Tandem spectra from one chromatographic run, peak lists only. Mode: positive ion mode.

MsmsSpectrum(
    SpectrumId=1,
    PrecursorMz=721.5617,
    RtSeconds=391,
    peaks=[(184.0725,9),(185.0769,4),(186.0797,3),(211.2065,1),(285.2417,36),(286.2451,25),(313.2738,34),(314.2775,29),(523.4710,21),(524.4740,100),(541.4830,6),(542.4856,27),(578.5219,4),(703.5457,1),(704.5395,5),(721.5677,98)]
)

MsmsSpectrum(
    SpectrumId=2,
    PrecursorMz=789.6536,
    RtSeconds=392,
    peaks=[(184.0728,15),(339.2871,1),(603.5294,10),(604.5356,100),(605.5466,5),(648.4963,1),(731.6019,66),(746.4780,1),(789.6512,5)]
)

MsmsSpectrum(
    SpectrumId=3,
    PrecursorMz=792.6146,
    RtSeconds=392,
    peaks=[(184.0742,23),(605.5487,12),(606.5522,18),(607.5550,76),(651.5326,31),(734.5668,100)]
)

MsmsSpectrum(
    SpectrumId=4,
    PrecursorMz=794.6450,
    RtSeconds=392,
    peaks=[(184.0739,26),(185.0762,6),(186.0773,2),(605.5463,7),(606.5493,2),(607.5551,9),(608.5619,5),(609.5603,10),(611.4964,2),(651.5300,3),(652.5395,4),(653.5382,31),(734.5700,2),(735.5703,17),(736.5729,100)]
)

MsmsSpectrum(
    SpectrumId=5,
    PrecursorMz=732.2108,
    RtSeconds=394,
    peaks=[(86.0967,2),(124.9992,4),(184.0724,100),(185.0746,1),(713.5924,3),(729.2537,2)]
)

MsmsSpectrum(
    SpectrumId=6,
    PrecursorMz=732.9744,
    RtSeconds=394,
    peaks=[(86.0970,2),(124.9992,4),(184.0724,100),(185.0753,24),(714.5927,6),(730.2535,3)]
)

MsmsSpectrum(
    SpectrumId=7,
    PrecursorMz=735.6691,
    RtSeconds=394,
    peaks=[(86.0971,4),(124.9991,9),(166.0611,2),(184.0721,100),(184.9606,4),(185.0747,44),(478.3277,2),(479.3300,2),(496.3356,3),(497.3395,4),(552.5017,2),(733.2094,14)]
)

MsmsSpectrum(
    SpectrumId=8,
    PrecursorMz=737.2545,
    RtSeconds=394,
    peaks=[(86.0971,2),(124.9996,4),(184.0723,100),(185.0753,32),(186.0767,13),(339.2891,2),(398.2439,2),(735.5716,4)]
)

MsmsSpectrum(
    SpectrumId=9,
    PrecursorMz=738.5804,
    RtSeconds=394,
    peaks=[(184.0721,13),(185.0760,7),(186.0766,7),(187.0799,2),(339.2868,1),(340.2925,2),(341.2933,1),(399.2468,1),(597.5199,4),(738.5765,100)]
)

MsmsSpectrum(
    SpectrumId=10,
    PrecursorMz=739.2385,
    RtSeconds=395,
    peaks=[(124.9979,3),(126.9998,3),(184.0722,100),(185.0754,49),(186.0763,43),(187.0805,11),(339.2860,4),(340.2924,3),(398.2367,3),(399.2505,2),(597.5248,15),(598.5273,6),(736.2563,6),(736.5952,3)]
)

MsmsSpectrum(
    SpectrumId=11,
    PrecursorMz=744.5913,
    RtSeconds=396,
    peaks=[(184.0733,31),(252.2677,4),(264.2684,20),(282.2784,3),(300.2897,2),(534.5233,7),(546.5225,33),(548.5355,4),(564.5328,36),(582.5430,3),(602.5181,1),(603.5244,7),(724.2518,1),(726.5847,75),(742.1934,1),(744.5876,100)]
)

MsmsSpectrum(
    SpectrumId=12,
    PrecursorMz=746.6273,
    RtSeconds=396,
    peaks=[(184.0729,18),(185.0766,3),(264.2684,5),(265.2723,5),(285.2417,10),(311.2578,42),(313.2732,52),(339.2899,10),(546.5208,2),(547.5239,4),(548.5293,9),(549.4851,100),(564.5316,3),(565.5314,4),(566.5385,11),(567.4948,30),(584.5482,2),(603.5301,9),(605.5465,3),(727.5870,3),(728.5897,43),(729.5372,3)]
)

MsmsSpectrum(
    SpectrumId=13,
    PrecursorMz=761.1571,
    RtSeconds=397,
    peaks=[(60.0835,1),(86.0980,5),(125.0003,12),(166.0626,2),(184.0732,100),(184.8498,2),(184.8649,1),(184.9622,5),(185.0745,6),(185.1681,1),(478.3277,1),(496.3378,4),(504.3414,2),(577.5137,2),(758.1394,8),(759.1397,1),(759.6163,1)]
)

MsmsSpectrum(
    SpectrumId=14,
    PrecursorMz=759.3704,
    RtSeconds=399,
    peaks=[(86.0965,2),(124.9985,3),(166.0595,1),(184.0733,100),(185.0760,10),(185.9278,3)]
)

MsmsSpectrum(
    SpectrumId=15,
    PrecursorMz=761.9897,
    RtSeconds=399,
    peaks=[(60.0836,1),(86.0983,5),(87.1013,1),(104.1082,1),(125.0004,12),(166.0627,2),(184.0733,100),(184.8505,4),(184.8654,2),(184.9621,6),(185.0756,41),(186.1643,1),(479.3300,1),(496.3374,2),(497.3402,4),(504.3430,1),(505.3463,2),(578.5171,3),(726.5837,1),(759.1417,15),(760.4648,1)]
)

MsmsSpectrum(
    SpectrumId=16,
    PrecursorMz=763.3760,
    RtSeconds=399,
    peaks=[(86.0978,2),(125.0000,5),(184.0734,100),(185.0765,31),(186.0773,15),(760.1345,1),(761.5875,4)]
)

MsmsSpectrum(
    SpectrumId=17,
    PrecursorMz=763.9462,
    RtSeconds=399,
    peaks=[(86.0980,2),(125.0004,4),(184.0738,100),(185.0768,45),(186.0779,33),(187.0808,5),(761.1368,5)]
)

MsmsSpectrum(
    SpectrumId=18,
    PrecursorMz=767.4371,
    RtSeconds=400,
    peaks=[(184.0678,1),(184.0773,2),(185.0714,2),(341.2978,2),(342.3138,3),(395.3083,1),(624.5080,2),(625.5163,22),(626.4437,2),(626.5211,100),(626.6186,1),(628.7330,1),(764.5900,2)]
)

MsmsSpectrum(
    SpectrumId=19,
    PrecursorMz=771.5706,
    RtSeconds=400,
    peaks=[(124.9982,1),(146.9818,2),(184.0732,44),(185.0749,5),(186.0776,2),(504.3363,1),(504.3560,1),(577.5214,4),(577.5472,1),(599.4976,11),(723.4926,15),(753.5954,1),(753.6124,2),(760.5826,100),(761.5857,33),(762.5877,38),(763.5883,25),(764.5933,10),(765.5899,2),(769.0784,1)]
)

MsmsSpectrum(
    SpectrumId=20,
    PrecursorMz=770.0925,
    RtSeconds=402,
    peaks=[(184.0731,34),(185.0757,5),(628.5336,3),(760.5803,78),(761.5835,100),(762.5862,43)]
)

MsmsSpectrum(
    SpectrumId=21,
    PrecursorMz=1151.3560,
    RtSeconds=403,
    peaks=[(184.0731,7),(577.5156,1),(599.4921,2),(723.4944,7),(748.5859,3),(755.5763,2),(760.5802,90),(761.5784,9),(782.5595,100),(783.5663,5),(1151.3599,28)]
)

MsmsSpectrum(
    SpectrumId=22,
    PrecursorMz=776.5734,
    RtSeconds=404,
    peaks=[(307.2993,1),(354.2792,1),(385.2728,8),(386.2762,14),(387.2791,9),(389.3059,1),(390.2760,5),(391.2791,6),(392.2826,3),(591.5339,3),(634.5173,1),(635.5375,100),(758.5336,1)]
)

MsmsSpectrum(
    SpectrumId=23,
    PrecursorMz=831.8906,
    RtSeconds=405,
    peaks=[(125.0019,4),(184.0727,100),(185.0762,15),(186.0796,6),(465.3467,11),(466.3544,13),(467.3491,6),(467.3606,4),(633.6281,6),(669.6477,6),(771.5740,5),(772.5169,4),(772.5478,4),(773.5520,6),(773.5813,11),(786.5933,56),(786.6438,4),(787.6133,5),(810.5851,7),(811.5953,6),(811.6166,5),(813.7032,5)]
)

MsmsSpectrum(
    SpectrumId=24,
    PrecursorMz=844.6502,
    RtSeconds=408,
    peaks=[(184.0739,12),(786.5974,100),(844.6487,15)]
)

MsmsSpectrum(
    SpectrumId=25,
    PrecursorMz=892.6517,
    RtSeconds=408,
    peaks=[(184.0749,9),(587.5323,2),(589.5448,4),(689.6161,1),(707.5947,42),(786.5781,1),(786.6049,1),(808.5793,2),(834.5927,100),(838.5865,1)]
)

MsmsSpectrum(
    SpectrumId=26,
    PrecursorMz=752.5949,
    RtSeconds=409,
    peaks=[(203.1804,3),(204.1830,2),(262.2536,7),(270.2295,2),(293.3043,3),(361.2731,36),(362.2773,57),(363.2806,36),(387.2868,3),(388.2922,5),(389.2963,4),(390.2763,26),(391.2798,36),(392.2824,21),(485.2847,5),(486.2860,5),(572.5394,11),(590.5472,3),(609.5243,4),(610.5257,7),(611.5341,100),(734.5322,6)]
)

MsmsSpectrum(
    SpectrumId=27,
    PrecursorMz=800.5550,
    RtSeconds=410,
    peaks=[(125.0027,2),(184.0742,17),(185.0809,7),(318.3191,2),(338.2658,2),(385.2749,27),(416.2918,23),(424.3933,1),(508.2911,1),(525.3853,3),(572.5546,1),(590.5556,2),(603.5267,2),(604.5483,2),(657.5612,2),(659.5244,5),(659.5496,6),(729.7378,1),(740.5266,2),(782.5359,3),(787.5930,34),(800.5492,100)]
)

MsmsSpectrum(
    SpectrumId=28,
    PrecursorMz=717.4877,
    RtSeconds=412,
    peaks=[(184.0730,4),(264.2686,16),(577.5170,100),(578.5367,9),(602.5170,2)]
)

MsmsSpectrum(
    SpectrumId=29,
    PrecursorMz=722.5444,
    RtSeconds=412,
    peaks=[(184.0727,36),(185.0769,13),(186.0790,5),(239.2371,4),(265.2527,3),(282.2825,2),(308.2938,3),(310.2936,2),(313.2685,2),(339.2879,3),(577.5165,41),(578.4960,4),(578.5259,4),(579.5234,48),(580.5271,31),(581.5300,100),(582.4608,1),(679.4479,1),(720.2849,1)]
)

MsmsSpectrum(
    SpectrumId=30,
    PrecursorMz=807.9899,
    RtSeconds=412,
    peaks=[(184.0729,38),(185.0795,4),(221.0734,1),(622.5781,1),(627.6045,4),(652.5480,18),(748.5452,4),(748.5831,6),(749.4846,1),(749.5876,100),(786.5923,20),(787.5782,3),(787.6044,12),(787.6291,4),(789.6147,1),(789.6604,2),(790.5827,7)]
)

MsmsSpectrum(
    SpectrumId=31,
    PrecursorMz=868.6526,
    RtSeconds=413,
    peaks=[(184.0731,12),(683.5944,26),(727.5634,2),(810.5980,100)]
)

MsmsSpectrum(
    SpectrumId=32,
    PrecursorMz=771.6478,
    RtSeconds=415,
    peaks=[(184.0732,55),(245.2261,3),(262.2523,16),(263.2572,6),(264.2695,4),(556.5408,7),(561.5414,3),(572.5397,4),(573.5419,29),(574.5517,23),(575.5575,5),(577.5474,3),(590.5455,8),(591.5494,50),(592.5646,3),(609.5639,3),(630.5370,4),(630.5573,3),(736.5982,74),(752.5935,4),(753.6026,100),(754.6155,39)]
)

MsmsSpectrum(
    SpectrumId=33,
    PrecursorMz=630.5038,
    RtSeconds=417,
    peaks=[(227.1757,7),(285.2378,100),(285.2702,10),(311.2388,3),(311.2513,5),(385.2744,42),(595.4651,35),(595.4843,7)]
)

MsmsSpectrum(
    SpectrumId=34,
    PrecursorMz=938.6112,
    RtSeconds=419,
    peaks=[(184.0733,10),(195.0356,2),(603.5306,14),(662.6415,1),(744.5845,100),(746.5988,1),(938.6005,34)]
)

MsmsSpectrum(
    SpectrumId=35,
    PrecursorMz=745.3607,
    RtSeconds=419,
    peaks=[(184.0735,13),(265.2520,2),(308.2959,1),(339.2896,1),(603.5333,68),(604.5370,100)]
)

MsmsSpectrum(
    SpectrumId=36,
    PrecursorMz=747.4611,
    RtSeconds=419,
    peaks=[(86.0978,2),(125.0003,5),(184.0736,100),(185.0767,21),(508.3781,1),(509.3790,1),(604.5341,5),(605.5405,7),(606.5439,14),(745.2061,4)]
)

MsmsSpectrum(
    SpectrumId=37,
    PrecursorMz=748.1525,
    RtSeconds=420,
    peaks=[(86.0978,2),(125.0000,5),(184.0734,100),(185.0761,21),(604.5334,1),(605.5430,2),(606.5435,7),(745.2064,3)]
)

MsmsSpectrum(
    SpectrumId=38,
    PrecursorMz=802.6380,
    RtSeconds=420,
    peaks=[(184.0722,22),(185.0771,2),(387.2879,4),(388.2555,2),(389.3016,1),(390.2777,6),(413.3051,11),(415.3183,5),(416.2961,3),(464.3051,1),(522.3548,2),(603.5293,11),(617.5487,1),(653.5344,1),(661.5503,8),(744.5861,100),(770.6012,1),(774.5644,2),(800.0406,1)]
)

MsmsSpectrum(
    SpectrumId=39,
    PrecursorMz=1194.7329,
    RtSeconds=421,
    peaks=[(289.1505,6),(588.3105,3),(614.3277,4),(887.5718,3),(937.1078,8),(993.6489,7),(1014.5540,4),(1050.1880,8),(1087.3313,9),(1087.6665,3),(1120.3579,37),(1120.6923,12),(1123.7207,7),(1139.3662,6),(1173.2561,10),(1177.3752,3),(1177.7057,9),(1183.3813,100),(1183.7164,25),(1184.0488,4),(1189.0563,10),(1194.7321,4)]
)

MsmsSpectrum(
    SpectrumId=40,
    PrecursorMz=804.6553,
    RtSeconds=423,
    peaks=[(184.0734,16),(619.5634,1),(746.6025,100),(804.6528,11)]
)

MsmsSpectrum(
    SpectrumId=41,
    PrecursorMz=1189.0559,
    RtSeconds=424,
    peaks=[(289.1479,5),(588.3132,3),(831.0300,3),(887.5768,3),(937.0964,8),(937.1162,3),(993.6518,7),(996.5370,3),(1050.1862,8),(1087.3315,6),(1087.6611,4),(1113.6335,3),(1120.3530,34),(1120.6847,8),(1123.7222,6),(1139.3595,5),(1173.2612,8),(1177.7070,9),(1178.0494,4),(1183.3820,100),(1183.7151,22),(1189.0524,10)]
)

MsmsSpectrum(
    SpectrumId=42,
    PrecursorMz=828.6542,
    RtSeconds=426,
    peaks=[(184.0741,13),(264.2694,1),(648.6263,3),(770.6019,100),(810.6784,5),(828.6546,21)]
)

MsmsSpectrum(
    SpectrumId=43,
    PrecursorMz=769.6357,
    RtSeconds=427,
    peaks=[(184.0742,5),(265.2624,2),(270.2411,2),(341.3059,7),(342.3067,8),(482.3234,2),(564.5426,1),(571.5645,3),(575.5632,2),(589.5684,3),(627.5286,6),(627.5590,3),(628.5333,100),(710.4944,3),(710.5267,6),(751.6294,5),(752.6115,1),(759.6367,5),(762.5943,15),(764.5995,2),(764.6159,1)]
)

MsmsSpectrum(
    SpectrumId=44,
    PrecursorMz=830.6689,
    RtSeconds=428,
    peaks=[(184.0735,14),(645.5757,3),(771.6043,1),(772.6163,100),(830.6664,23)]
)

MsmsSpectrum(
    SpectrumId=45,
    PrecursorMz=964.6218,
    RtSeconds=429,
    peaks=[(184.0746,12),(770.5995,100),(772.6375,2)]
)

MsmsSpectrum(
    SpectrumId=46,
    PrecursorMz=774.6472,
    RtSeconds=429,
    peaks=[(184.0742,6),(185.0776,1),(265.2534,1),(313.2744,53),(339.2897,55),(577.5167,100),(594.5750,2),(595.5267,29),(612.5900,2),(756.6209,2),(757.5789,3)]
)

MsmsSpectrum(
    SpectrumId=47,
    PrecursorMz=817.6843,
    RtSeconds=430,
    peaks=[(184.0740,23),(619.5779,1),(620.5958,1),(631.5686,1),(632.5646,10),(638.5973,7),(757.1960,1),(757.4880,1),(759.6297,100),(782.6383,1),(800.6642,3)]
)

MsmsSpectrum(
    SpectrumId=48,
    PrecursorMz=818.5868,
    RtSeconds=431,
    peaks=[(184.0741,2),(633.5778,100),(760.6177,12),(818.5845,60)]
)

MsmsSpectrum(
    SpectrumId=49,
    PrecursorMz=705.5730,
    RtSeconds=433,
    peaks=[(312.2620,4),(313.2708,8),(314.2756,9),(315.2810,7),(316.2808,3),(339.2902,16),(340.2932,38),(341.2940,41),(342.2990,18),(364.2639,7),(365.2659,16),(366.2658,15),(367.2704,6),(391.2791,4),(392.2844,4),(393.2919,3),(394.3000,2),(464.3064,3),(562.5261,6),(563.5350,15),(564.5383,100),(687.5427,3)]
)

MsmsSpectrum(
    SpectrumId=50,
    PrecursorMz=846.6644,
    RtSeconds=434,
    peaks=[(184.0739,12),(661.6024,5),(788.6147,100),(846.6664,14)]
)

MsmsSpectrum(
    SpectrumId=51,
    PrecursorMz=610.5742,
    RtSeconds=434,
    peaks=[(264.2716,7),(267.0003,2),(282.2791,3),(311.2592,12),(312.2610,47),(313.2685,11),(337.2872,6),(338.2756,22),(338.2967,4),(339.2666,14),(339.2885,2),(339.3158,4),(574.5417,5),(575.4926,100),(575.5223,8),(592.5515,7),(592.5730,55),(593.4951,18)]
)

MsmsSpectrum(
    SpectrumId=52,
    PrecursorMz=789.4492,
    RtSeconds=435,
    peaks=[(86.0980,2),(125.0005,5),(184.0737,100),(185.0764,14),(754.6178,2),(772.6262,1),(786.0840,1),(787.0848,4)]
)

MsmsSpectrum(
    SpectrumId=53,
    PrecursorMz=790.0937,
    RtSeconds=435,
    peaks=[(86.0984,3),(125.0008,7),(184.0739,100),(185.0769,29),(264.2693,1),(524.3712,1),(525.3724,2),(574.5540,3),(592.5646,3),(606.5548,1),(754.6188,9),(772.6301,4),(787.0822,7)]
)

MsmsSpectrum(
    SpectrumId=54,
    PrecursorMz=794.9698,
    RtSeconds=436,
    peaks=[(184.0742,10),(185.0767,3),(186.0742,3),(250.2530,5),(262.2517,13),(264.2649,3),(387.2925,1),(596.5737,11),(598.5926,1),(605.5388,4),(614.5857,36),(632.6024,3),(653.5474,100),(735.5329,2),(759.6615,1),(776.6392,87),(789.6126,9),(790.6183,1)]
)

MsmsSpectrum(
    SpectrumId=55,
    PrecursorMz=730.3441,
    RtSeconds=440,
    peaks=[(135.1171,2),(265.2532,2),(266.2562,2),(292.3001,5),(293.3028,5),(305.2838,2),(306.2874,3),(339.2896,87),(340.2930,100),(341.2955,19),(390.2758,41),(391.2799,49),(392.2831,10),(462.2973,4),(463.3009,6),(464.3062,3),(465.3173,2),(587.5375,4),(588.5417,38),(589.5453,25),(711.5523,5),(712.5558,2)]
)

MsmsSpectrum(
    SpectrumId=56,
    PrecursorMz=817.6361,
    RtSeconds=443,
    peaks=[(184.0736,9),(185.0771,4),(186.0778,2),(262.2528,2),(263.2547,2),(590.5754,1),(600.5627,1),(601.5714,4),(602.5745,9),(604.5921,1),(618.5795,2),(619.5825,4),(620.5876,11),(632.5655,1),(638.6046,2),(740.6279,1),(741.6264,2),(781.6322,2),(782.6373,51),(799.6428,2),(800.6475,28),(817.6401,100)]
)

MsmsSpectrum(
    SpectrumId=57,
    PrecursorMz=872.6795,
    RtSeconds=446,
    peaks=[(184.0745,12),(687.6169,3),(814.6287,100),(872.6810,23)]
)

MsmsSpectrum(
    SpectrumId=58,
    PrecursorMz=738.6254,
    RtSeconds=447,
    peaks=[(120.9643,1),(164.0068,2),(252.2670,1),(264.2664,21),(282.2768,1),(293.2792,1),(312.3281,1),(441.2357,2),(444.3351,1),(539.5289,1),(541.5315,1),(546.5482,1),(546.5759,1),(558.5548,7),(560.5713,2),(575.5318,3),(576.5688,3),(597.5092,2),(695.4938,18),(736.2463,1),(738.6176,100)]
)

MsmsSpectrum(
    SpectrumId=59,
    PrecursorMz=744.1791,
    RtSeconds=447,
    peaks=[(93.0751,3),(135.1142,5),(139.1261,4),(175.1472,4),(262.2622,6),(306.3203,9),(307.3145,3),(319.3061,2),(325.2690,6),(339.2899,67),(340.2918,100),(353.3072,36),(354.3059,21),(390.2737,23),(391.2855,7),(404.2927,41),(405.2945,59),(462.2964,4),(602.5503,58),(603.5314,24),(628.5324,7),(725.5496,11)]
)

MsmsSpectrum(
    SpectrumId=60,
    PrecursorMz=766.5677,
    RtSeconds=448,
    peaks=[(184.0739,1),(253.2713,1),(264.2689,3),(265.2732,3),(266.2769,1),(293.2848,1),(361.2708,13),(375.2925,1),(378.2743,9),(389.3042,27),(406.3041,7),(469.2669,1),(480.3376,1),(484.2851,1),(512.3045,2),(585.5729,1),(586.5746,3),(604.5980,2),(625.5468,12),(748.5601,2),(764.1160,2),(766.5690,100)]
)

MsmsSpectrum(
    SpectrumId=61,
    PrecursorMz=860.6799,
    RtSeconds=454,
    peaks=[(184.0726,13),(675.6220,2),(802.6259,100),(860.6722,31)]
)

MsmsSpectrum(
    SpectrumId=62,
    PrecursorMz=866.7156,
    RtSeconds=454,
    peaks=[(59.0632,3),(184.0734,7),(262.2527,2),(264.2683,2),(598.5856,1),(610.5884,4),(628.5978,14),(646.6100,2),(790.6513,32),(808.6578,9),(863.9247,1),(866.7061,100)]
)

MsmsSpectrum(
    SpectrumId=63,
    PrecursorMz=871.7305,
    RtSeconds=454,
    peaks=[(184.0729,15),(685.6030,2),(686.6110,13),(813.6815,100),(871.7278,17)]
)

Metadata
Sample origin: Mus musculus
Sample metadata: material: Sciatic Nerve; health: control; genotype: db/m control; method: positive ion mode
Title: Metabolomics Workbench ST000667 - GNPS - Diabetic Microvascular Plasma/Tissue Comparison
